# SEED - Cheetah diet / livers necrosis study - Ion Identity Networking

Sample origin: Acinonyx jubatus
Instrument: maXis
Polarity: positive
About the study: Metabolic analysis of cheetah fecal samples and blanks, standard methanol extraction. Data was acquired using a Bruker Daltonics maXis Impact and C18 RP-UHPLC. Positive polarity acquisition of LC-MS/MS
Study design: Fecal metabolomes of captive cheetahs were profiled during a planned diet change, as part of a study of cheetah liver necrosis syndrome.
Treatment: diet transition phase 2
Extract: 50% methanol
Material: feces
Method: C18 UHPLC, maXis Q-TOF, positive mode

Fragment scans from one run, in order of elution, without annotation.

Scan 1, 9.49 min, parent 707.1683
msms:
  707.1692: 1000
  357.0678: 84
  223.0648: 41
  355.0693: 38
  356.0739: 32
  299.0634: 29
  431.0848: 28
  358.0692: 24
  429.0876: 20
  300.0641: 20
  301.0624: 20
  361.0258: 19
  224.0651: 19
  225.0581: 19
  359.0294: 18
  343.0132: 17
  430.0853: 15
  287.0062: 15

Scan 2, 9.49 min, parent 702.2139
msms:
  355.0705: 1000
  223.0638: 452
  299.0616: 430
  359.0299: 402
  356.0719: 303
  357.0696: 286
  371.1009: 282
  341.0186: 254
  429.0877: 245
  285.0099: 223
  281.0519: 221
  225.0444: 143
  266.9995: 129
  300.0623: 121
  430.0880: 107
  360.0319: 101
  297.0816: 94
  372.1022: 87

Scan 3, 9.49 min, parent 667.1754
msms:
  359.0290: 1000
  311.2967: 509
  341.0183: 448
  239.0928: 252
  225.0437: 242
  149.0459: 235
  167.0554: 229
  360.0306: 224
  355.0686: 199
  429.0884: 199
  342.0175: 151
  299.0627: 145
  356.0703: 139
  312.3007: 131
  73.0474: 124
  147.0663: 114
  361.0244: 112
  343.0114: 106

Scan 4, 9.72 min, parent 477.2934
msms:
  253.0428: 1000
  309.1047: 500
  365.1685: 474
  310.1062: 139
  254.0463: 111
  366.1681: 110
  307.1103: 104
  251.0524: 79
  271.0587: 70
  147.1170: 57
  327.1113: 53
  421.2298: 51
  80.9494: 45

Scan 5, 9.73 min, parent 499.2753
msms:
  499.2730: 1000
  497.3843: 96
  497.2843: 55
  441.2198: 47

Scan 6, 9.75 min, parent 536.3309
msms:
  282.2796: 1000
  365.1679: 697
  253.0431: 665
  309.1061: 637
  499.2768: 205
  283.2837: 189
  299.3053: 171
  366.1682: 129
  408.7872: 111
  281.2971: 90
  310.1089: 82
  355.0718: 80
  223.0628: 79
  271.0554: 79
  254.0493: 76
  285.0085: 65
  311.1148: 63
  367.1696: 60

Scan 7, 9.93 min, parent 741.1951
msms:
  299.0620: 1000
  281.0515: 522
  359.0280: 480
  149.0455: 404
  415.0373: 330
  341.0176: 325
  355.0705: 270
  300.0641: 243
  147.0659: 238
  225.0438: 222
  221.0856: 200
  239.0957: 195
  167.0568: 183
  301.0598: 174
  429.0885: 157
  344.9767: 139
  416.0387: 136
  282.0532: 135

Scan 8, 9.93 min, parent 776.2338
msms:
  355.0707: 1000
  371.1022: 428
  356.0710: 382
  223.0640: 359
  359.0289: 353
  299.0628: 343
  429.0887: 287
  357.0677: 212
  281.0500: 208
  285.0099: 169
  341.0195: 159
  300.0629: 130
  360.0298: 127
  372.1014: 124
  430.0892: 118
  445.1191: 104
  267.0008: 100
  373.0977: 87

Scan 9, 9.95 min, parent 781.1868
msms:
  781.1864: 1000
  357.0687: 147
  355.0714: 131
  356.0711: 117
  359.0312: 62
  223.0624: 56
  299.0635: 52
  371.0986: 41
  373.1038: 40
  360.0280: 38
  167.0565: 38
  358.0659: 37
  431.0855: 37
  301.0639: 35
  285.0099: 35
  361.0269: 35
  281.0502: 33
  343.0146: 32

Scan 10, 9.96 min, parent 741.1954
msms:
  299.0613: 1000
  281.0520: 486
  359.0294: 473
  149.0459: 401
  341.0175: 303
  415.0355: 301
  167.0559: 277
  239.0948: 268
  300.0624: 265
  147.0671: 251
  355.0711: 241
  225.0432: 221
  282.0533: 198
  360.0322: 184
  429.0899: 182
  344.9769: 169
  301.0595: 160
  221.0857: 157

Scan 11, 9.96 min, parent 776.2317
msms:
  355.0702: 1000
  299.0633: 322
  223.0638: 321
  371.1001: 297
  356.0717: 267
  429.0893: 253
  359.0278: 225
  285.0126: 201
  357.0702: 197
  281.0504: 183
  341.0192: 137
  300.0635: 128
  372.1021: 127
  267.0019: 103
  225.0439: 100
  297.0821: 95
  430.0905: 86
  445.1205: 83

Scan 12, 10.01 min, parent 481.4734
msms:
  282.2809: 1000
  226.2160: 961
  227.2220: 213
  225.2324: 172
  283.2823: 171
  310.3102: 170
  198.1860: 158
  243.2413: 152
  281.2979: 144
  299.3080: 92
  311.3152: 82
  184.8896: 47

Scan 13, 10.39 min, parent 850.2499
msms:
  355.0699: 1000
  356.0708: 351
  371.1009: 343
  299.0627: 288
  359.0280: 262
  223.0636: 224
  357.0677: 219
  429.0894: 209
  285.0103: 140
  341.0197: 136
  281.0522: 127
  372.1013: 124
  445.1217: 111
  373.0965: 90
  430.0881: 88
  300.0635: 80
  297.0835: 75
  225.0474: 68

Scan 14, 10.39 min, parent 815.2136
msms:
  355.0699: 1000
  299.0621: 502
  239.0956: 343
  356.0717: 334
  221.0848: 252
  281.0520: 243
  357.0663: 227
  359.0272: 219
  415.0354: 214
  225.0430: 186
  341.0182: 166
  149.0453: 145
  285.0096: 139
  300.0650: 114
  167.0573: 90
  267.0010: 90
  416.0376: 90
  240.0938: 79

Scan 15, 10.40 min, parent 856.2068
msms:
  856.2045: 1000
  357.0699: 431
  356.0706: 250
  355.0710: 247
  373.0998: 136
  299.0608: 129
  359.0287: 113
  361.0253: 104
  358.0693: 102
  300.0606: 85
  374.1017: 83
  283.0501: 78
  371.0956: 74
  225.0593: 72
  281.0503: 71
  360.0273: 71
  431.0875: 69
  285.0079: 68

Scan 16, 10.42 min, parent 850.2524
msms:
  355.0703: 1000
  356.0725: 301
  371.1012: 263
  359.0289: 254
  299.0617: 248
  223.0648: 211
  357.0701: 204
  429.0884: 157
  285.0112: 144
  341.0181: 131
  281.0509: 122
  430.0880: 99
  445.1194: 95
  300.0609: 93
  149.0450: 92
  297.0833: 91
  360.0280: 89
  266.9999: 87

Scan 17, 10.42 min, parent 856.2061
msms:
  856.2037: 1000
  357.0696: 382
  355.0684: 262
  356.0706: 224
  358.0690: 182
  223.0650: 155
  299.0643: 144
  190.9048: 118
  361.0249: 116
  373.0973: 113
  359.0279: 103
  225.0437: 94
  372.1023: 83
  371.1010: 81
  374.1032: 80
  429.0887: 72
  300.0613: 67
  342.0195: 63

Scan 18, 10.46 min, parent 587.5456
msms:
  587.5490: 1000
  558.0202: 89

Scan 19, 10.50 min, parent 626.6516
msms:
  623.0276: 1000
  624.0307: 834
  541.0048: 178
  190.9033: 140
  625.0421: 121
  478.9921: 85
  513.2506: 84
  415.9726: 79
  355.0731: 78
  622.0220: 63
  623.3746: 60
  479.9972: 58
  542.0013: 57
  413.9854: 56
  414.9685: 51
  299.0651: 50
  457.1911: 50
  476.9935: 49

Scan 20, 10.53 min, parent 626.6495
msms:
  623.0347: 1000
  624.0308: 671
  625.0338: 223
  513.2565: 222
  541.0080: 141
  393.9677: 102
  355.0743: 93
  559.0164: 81
  289.9435: 68
  190.9048: 60
  540.0031: 60
  570.3174: 60
  401.1312: 58

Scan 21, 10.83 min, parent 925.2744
msms:
  355.0692: 1000
  371.1013: 644
  356.0710: 413
  299.0662: 307
  359.0289: 303
  357.0682: 285
  429.0904: 275
  445.1216: 226
  922.0114: 209
  281.0523: 208
  446.1219: 189
  372.0988: 186
  223.0650: 183
  373.0992: 160
  297.0831: 148
  430.0888: 129
  431.0883: 122
  360.0352: 114

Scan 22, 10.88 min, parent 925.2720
msms:
  355.0705: 1000
  371.1019: 416
  299.0632: 345
  429.0891: 332
  359.0302: 327
  356.0713: 327
  357.0670: 244
  223.0640: 195
  285.0117: 152
  372.1003: 144
  341.0176: 126
  281.0516: 119
  445.1205: 118
  297.0818: 112
  430.0914: 99
  300.0629: 87
  922.0173: 82
  360.0306: 81

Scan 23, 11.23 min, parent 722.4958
msms:
  685.4350: 1000
  686.4393: 266
  607.3894: 111
  495.2668: 109
  551.3280: 107
  663.4532: 65
  608.3941: 49

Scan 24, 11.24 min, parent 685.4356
msms:
  685.4355: 1000
  685.2728: 6

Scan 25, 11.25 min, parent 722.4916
msms:
  685.4355: 1000
  686.4382: 282
  551.3305: 117
  607.3905: 105
  495.2673: 99
  663.4581: 72
  608.3948: 56
  664.4603: 42

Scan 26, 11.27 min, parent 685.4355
msms:
  685.4357: 1000

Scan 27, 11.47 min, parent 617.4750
msms:
  559.5168: 1000
  560.5231: 426
  540.0072: 175
  561.5247: 113
  615.5757: 61
  393.9749: 41

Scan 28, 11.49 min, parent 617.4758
msms:
  559.5174: 1000
  560.5202: 380
  615.5847: 77
  540.0057: 71
  477.9913: 63
  561.5297: 50
  558.0214: 42

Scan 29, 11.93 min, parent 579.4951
msms:
  579.4946: 1000
  577.3746: 78
  158.9663: 55
  90.9758: 47

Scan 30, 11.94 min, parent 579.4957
msms:
  579.4969: 1000
  90.9776: 67
  577.3726: 50
  226.9493: 41
  576.4166: 38

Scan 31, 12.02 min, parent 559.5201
msms:
  559.5169: 1000
  158.9644: 80

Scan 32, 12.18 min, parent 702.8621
msms:
  226.9517: 1000
  158.9641: 309
  280.8956: 167
  362.9257: 146
  90.9760: 64
  140.0674: 60
  430.9159: 54
